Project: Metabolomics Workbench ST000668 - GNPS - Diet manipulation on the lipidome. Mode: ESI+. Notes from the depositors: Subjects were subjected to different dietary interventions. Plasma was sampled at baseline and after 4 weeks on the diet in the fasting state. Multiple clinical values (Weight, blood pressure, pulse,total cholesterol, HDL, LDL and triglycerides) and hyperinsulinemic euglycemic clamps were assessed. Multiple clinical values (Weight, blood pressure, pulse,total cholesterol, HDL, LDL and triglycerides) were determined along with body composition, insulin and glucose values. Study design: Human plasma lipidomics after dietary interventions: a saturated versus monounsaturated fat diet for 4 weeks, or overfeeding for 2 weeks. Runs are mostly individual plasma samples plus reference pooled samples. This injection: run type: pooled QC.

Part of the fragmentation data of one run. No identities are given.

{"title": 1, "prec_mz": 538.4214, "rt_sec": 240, "ms2": [[538.418, 299], [478.388, 327], [436.340, 326], [413.264, 999], [393.296, 45], [391.283, 289], [301.141, 64], [299.061, 39], [279.157, 88], [149.024, 114]]}

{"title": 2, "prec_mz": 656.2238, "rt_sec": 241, "ms2": [[656.222, 273], [581.451, 999], [576.497, 451], [559.467, 515], [541.455, 74], [538.416, 253], [478.391, 101], [436.339, 80], [413.263, 242], [279.232, 264]]}

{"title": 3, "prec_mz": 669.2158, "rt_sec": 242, "ms2": [[656.224, 497], [581.449, 999], [576.499, 388], [559.469, 531], [538.419, 223], [478.388, 124], [436.341, 148], [413.261, 315], [279.233, 267], [59.063, 120]]}

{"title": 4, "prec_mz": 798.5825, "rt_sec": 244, "ms2": [[798.571, 155], [780.550, 133], [391.284, 999], [340.212, 30], [279.158, 78], [184.073, 30], [167.034, 60], [149.023, 167]]}

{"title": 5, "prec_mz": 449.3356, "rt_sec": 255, "ms2": [[449.334, 159], [383.329, 113], [59.063, 999]]}

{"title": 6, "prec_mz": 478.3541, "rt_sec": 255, "ms2": [[449.336, 180], [383.332, 62], [88.113, 999]]}

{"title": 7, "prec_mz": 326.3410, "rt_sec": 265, "ms2": [[326.338, 999], [309.226, 39], [144.131, 13], [88.114, 151], [60.085, 25], [59.052, 107], [57.073, 58], [57.038, 33]]}

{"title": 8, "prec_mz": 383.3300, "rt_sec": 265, "ms2": [[383.330, 999], [350.340, 743], [326.343, 586], [325.283, 158], [324.317, 158], [321.323, 118], [309.229, 77], [294.272, 75], [247.245, 172], [81.070, 85]]}

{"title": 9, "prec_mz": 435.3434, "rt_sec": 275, "ms2": [[418.162, 61], [383.400, 190], [383.326, 79], [339.344, 999], [322.317, 179], [304.303, 85]]}

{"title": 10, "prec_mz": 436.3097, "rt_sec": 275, "ms2": [[436.309, 216], [418.162, 107], [394.300, 153], [391.283, 245], [383.397, 165], [339.343, 999], [322.317, 155], [304.308, 71], [167.033, 70], [149.023, 464]]}

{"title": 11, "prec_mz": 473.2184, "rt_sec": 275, "ms2": [[473.219, 431], [436.335, 205], [436.307, 94], [417.157, 999], [394.298, 118], [391.282, 149], [339.344, 277], [165.030, 120], [149.023, 107], [147.019, 92]]}

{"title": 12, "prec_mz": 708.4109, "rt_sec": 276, "ms2": [[708.411, 999], [673.524, 790], [643.287, 153], [621.309, 41], [184.073, 238], [88.113, 184]]}

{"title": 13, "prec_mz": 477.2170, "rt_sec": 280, "ms2": [[417.158, 999], [361.095, 165], [360.323, 166], [338.341, 147], [335.176, 220], [305.032, 55], [279.114, 126], [271.203, 74], [223.051, 70], [215.143, 55]]}

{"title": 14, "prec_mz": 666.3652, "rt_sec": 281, "ms2": [[666.364, 923], [621.307, 999], [565.245, 96], [509.183, 158], [453.121, 49]]}

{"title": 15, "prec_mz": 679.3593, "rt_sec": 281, "ms2": [[679.359, 999], [666.364, 343], [621.307, 509], [565.243, 52], [509.182, 68], [453.121, 18], [59.063, 122]]}

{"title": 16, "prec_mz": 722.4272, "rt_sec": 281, "ms2": [[722.425, 999], [697.654, 25], [679.358, 358], [666.364, 63], [621.306, 330], [565.244, 18], [509.183, 20], [360.323, 395], [102.129, 215]]}

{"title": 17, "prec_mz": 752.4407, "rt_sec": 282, "ms2": [[752.434, 62], [722.424, 999], [679.359, 151], [621.305, 316], [360.321, 90], [132.138, 139]]}

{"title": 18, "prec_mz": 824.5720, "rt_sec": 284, "ms2": [[824.572, 834], [806.562, 999], [184.072, 247]]}

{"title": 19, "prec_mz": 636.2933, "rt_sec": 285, "ms2": [[625.300, 66], [569.238, 65], [565.244, 999], [509.183, 711], [453.119, 179], [397.057, 66], [335.175, 61], [279.113, 172], [271.206, 73], [223.051, 281]]}

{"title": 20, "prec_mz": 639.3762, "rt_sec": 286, "ms2": [[622.308, 999], [621.306, 129], [566.247, 516], [565.245, 141], [510.185, 433], [509.181, 297], [454.124, 136], [453.120, 120], [336.180, 118], [335.176, 104]]}

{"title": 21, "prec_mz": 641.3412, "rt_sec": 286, "ms2": [[641.342, 150], [624.317, 999], [623.313, 258], [568.253, 104], [567.250, 88], [512.191, 104], [511.188, 175], [510.185, 73], [455.125, 51]]}

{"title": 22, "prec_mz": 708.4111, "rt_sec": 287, "ms2": [[708.411, 999], [706.141, 7], [673.524, 78], [643.289, 104], [184.072, 24], [88.113, 150]]}

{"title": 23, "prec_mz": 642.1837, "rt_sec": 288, "ms2": [[625.318, 999], [624.317, 104], [569.254, 107], [568.252, 56], [513.194, 110], [512.191, 106], [511.188, 35]]}

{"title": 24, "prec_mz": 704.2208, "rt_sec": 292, "ms2": [[699.538, 979], [644.290, 999], [621.305, 177], [447.115, 150], [431.084, 125], [373.097, 184], [371.098, 127], [357.066, 154], [355.068, 113], [184.072, 245]]}

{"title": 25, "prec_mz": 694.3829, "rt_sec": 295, "ms2": [[621.305, 216], [579.530, 999], [184.072, 69], [74.097, 110]]}

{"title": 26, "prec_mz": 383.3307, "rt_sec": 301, "ms2": [[354.395, 68], [354.372, 999], [352.354, 105], [338.338, 71], [294.196, 41], [284.297, 219], [284.280, 61], [57.073, 30]]}

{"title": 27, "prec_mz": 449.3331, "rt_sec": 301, "ms2": [[449.335, 133], [413.264, 999], [391.282, 324], [354.368, 58], [301.140, 117], [279.157, 48], [209.077, 67], [167.034, 93], [149.023, 473], [59.063, 693]]}

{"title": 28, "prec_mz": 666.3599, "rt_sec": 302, "ms2": [[666.367, 758], [643.290, 999], [626.413, 38], [621.307, 832], [565.245, 105], [509.183, 145], [478.391, 44], [458.420, 145], [453.122, 41], [413.263, 76]]}

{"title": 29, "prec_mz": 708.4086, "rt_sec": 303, "ms2": [[708.412, 999], [679.360, 513], [666.364, 280], [643.285, 297], [621.306, 300], [565.244, 39], [509.183, 39], [458.415, 20], [88.113, 215]]}

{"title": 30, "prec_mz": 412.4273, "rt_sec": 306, "ms2": [[412.423, 374], [395.387, 35], [395.274, 32], [395.255, 70], [354.376, 30], [59.063, 999]]}

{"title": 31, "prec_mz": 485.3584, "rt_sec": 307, "ms2": [[485.358, 999], [445.365, 763], [279.093, 645], [237.062, 163], [219.089, 188], [219.054, 334], [195.053, 488], [177.041, 178], [177.010, 188], [149.023, 650]]}

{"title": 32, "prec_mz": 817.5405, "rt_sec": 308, "ms2": [[817.541, 230], [798.559, 357], [780.548, 296], [717.551, 278], [688.389, 120], [675.540, 999], [485.354, 57], [391.283, 163], [219.173, 58], [184.072, 404]]}

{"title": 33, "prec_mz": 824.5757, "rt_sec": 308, "ms2": [[824.572, 431], [817.540, 247], [806.562, 311], [798.561, 415], [780.545, 280], [717.549, 297], [688.395, 224], [675.540, 999], [391.285, 197], [184.072, 392]]}

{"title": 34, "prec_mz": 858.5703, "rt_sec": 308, "ms2": [[858.565, 552], [824.569, 651], [824.506, 173], [817.545, 406], [806.561, 627], [798.558, 303], [780.548, 280], [717.545, 259], [675.537, 999], [184.072, 418]]}

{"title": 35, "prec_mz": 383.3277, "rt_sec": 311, "ms2": [[383.327, 999], [353.387, 174], [353.364, 262], [121.098, 51], [81.072, 84]]}

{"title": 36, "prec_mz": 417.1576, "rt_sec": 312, "ms2": [[417.156, 98], [413.264, 999], [391.282, 338], [383.327, 55], [301.137, 66], [279.158, 91], [209.080, 72], [191.069, 52], [167.033, 128], [149.023, 881]]}

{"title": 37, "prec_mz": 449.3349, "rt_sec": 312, "ms2": [[449.334, 181], [436.339, 326], [417.159, 110], [413.264, 869], [391.283, 539], [383.330, 62], [279.156, 191], [167.035, 124], [149.023, 565], [59.063, 999]]}

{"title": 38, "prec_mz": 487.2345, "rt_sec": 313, "ms2": [[478.388, 126], [458.417, 999], [449.334, 91], [436.342, 94], [417.156, 142], [413.264, 248], [391.282, 171], [325.308, 140], [279.160, 43], [174.148, 105]]}

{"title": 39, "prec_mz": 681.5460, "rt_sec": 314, "ms2": [[681.548, 999], [622.474, 292], [621.308, 41], [498.483, 118], [492.475, 15], [474.469, 12], [468.481, 10], [468.465, 11], [59.064, 9]]}

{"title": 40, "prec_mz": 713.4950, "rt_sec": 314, "ms2": [[713.496, 836], [681.548, 999], [681.366, 63], [654.423, 164], [622.476, 281], [498.483, 152], [184.073, 37]]}

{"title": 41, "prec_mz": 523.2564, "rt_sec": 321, "ms2": [[523.258, 561], [215.082, 48], [159.080, 999], [159.019, 183], [147.080, 42], [145.066, 60], [144.060, 48], [131.085, 261], [131.050, 55], [115.054, 63]]}

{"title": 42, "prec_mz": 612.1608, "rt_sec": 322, "ms2": [[612.157, 523], [595.131, 134], [523.257, 719], [373.077, 125], [355.070, 625], [299.060, 999], [297.081, 634], [225.041, 141], [223.063, 352], [159.080, 490]]}

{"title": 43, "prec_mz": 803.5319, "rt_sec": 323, "ms2": [[803.538, 34], [785.582, 104], [723.537, 999], [664.463, 449], [540.472, 381], [413.263, 52], [184.072, 32]]}

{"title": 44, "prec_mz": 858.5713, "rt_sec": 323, "ms2": [[858.569, 892], [817.541, 960], [803.591, 297], [785.585, 388], [723.537, 999], [664.463, 380], [632.331, 356], [564.341, 594], [540.475, 237], [219.174, 699]]}

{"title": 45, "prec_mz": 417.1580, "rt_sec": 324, "ms2": [[417.159, 999], [305.036, 83], [300.186, 41], [228.995, 36], [223.050, 36], [147.115, 294], [57.074, 144]]}

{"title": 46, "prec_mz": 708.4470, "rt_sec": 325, "ms2": [[708.450, 999], [649.506, 64], [649.487, 87], [525.510, 63], [525.497, 178], [501.491, 64], [417.158, 381], [335.180, 75], [271.198, 62], [88.114, 124]]}

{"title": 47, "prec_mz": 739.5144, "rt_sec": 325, "ms2": [[739.509, 999], [708.564, 294], [708.445, 310], [680.437, 204], [649.494, 74], [621.345, 24], [556.445, 36], [525.504, 45], [417.155, 87], [162.955, 19]]}

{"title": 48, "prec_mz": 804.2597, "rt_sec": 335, "ms2": [[804.258, 167], [801.549, 999], [784.522, 137], [221.180, 35], [220.177, 85], [219.174, 772], [184.073, 634]]}

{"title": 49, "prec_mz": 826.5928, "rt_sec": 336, "ms2": [[817.544, 44], [817.255, 140], [808.581, 395], [804.551, 999], [804.259, 40], [801.550, 85], [767.455, 71], [643.467, 80], [219.174, 32], [184.072, 174]]}

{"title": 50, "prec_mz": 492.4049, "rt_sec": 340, "ms2": [[492.408, 346], [447.347, 687], [445.361, 591], [289.182, 265], [204.129, 223], [203.131, 537], [165.093, 360], [149.022, 999], [139.075, 499], [102.126, 334]]}

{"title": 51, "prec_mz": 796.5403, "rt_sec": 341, "ms2": [[796.540, 125], [778.532, 999], [778.229, 66], [774.559, 524], [772.543, 95], [747.592, 31], [701.553, 240], [690.557, 56], [184.073, 340]]}

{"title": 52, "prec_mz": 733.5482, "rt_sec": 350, "ms2": [[733.544, 205], [727.569, 792], [703.570, 999], [668.485, 41], [184.074, 580]]}

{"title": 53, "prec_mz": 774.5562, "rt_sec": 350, "ms2": [[774.558, 129], [754.535, 999], [752.516, 196], [733.544, 34], [727.569, 77], [703.574, 90], [184.074, 323]]}

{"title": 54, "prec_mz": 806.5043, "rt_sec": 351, "ms2": [[780.551, 999], [184.074, 368]]}

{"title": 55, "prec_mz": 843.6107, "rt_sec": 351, "ms2": [[829.581, 999], [806.560, 283], [806.501, 107], [780.548, 271], [756.551, 48], [59.064, 183]]}

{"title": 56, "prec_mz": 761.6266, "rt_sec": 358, "ms2": [[703.571, 999], [701.555, 119], [184.073, 307]]}

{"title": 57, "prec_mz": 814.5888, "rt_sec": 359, "ms2": [[792.552, 608], [756.551, 999], [184.073, 216]]}

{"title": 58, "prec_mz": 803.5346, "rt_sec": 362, "ms2": [[803.536, 999], [783.568, 15], [782.562, 18], [780.548, 210], [744.461, 122], [743.457, 12], [620.470, 115], [619.468, 20], [413.264, 31], [184.073, 90]]}

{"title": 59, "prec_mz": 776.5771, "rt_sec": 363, "ms2": [[776.578, 825], [756.551, 999], [184.073, 680]]}

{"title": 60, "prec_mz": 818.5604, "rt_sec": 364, "ms2": [[818.563, 127], [806.566, 999], [184.073, 438]]}
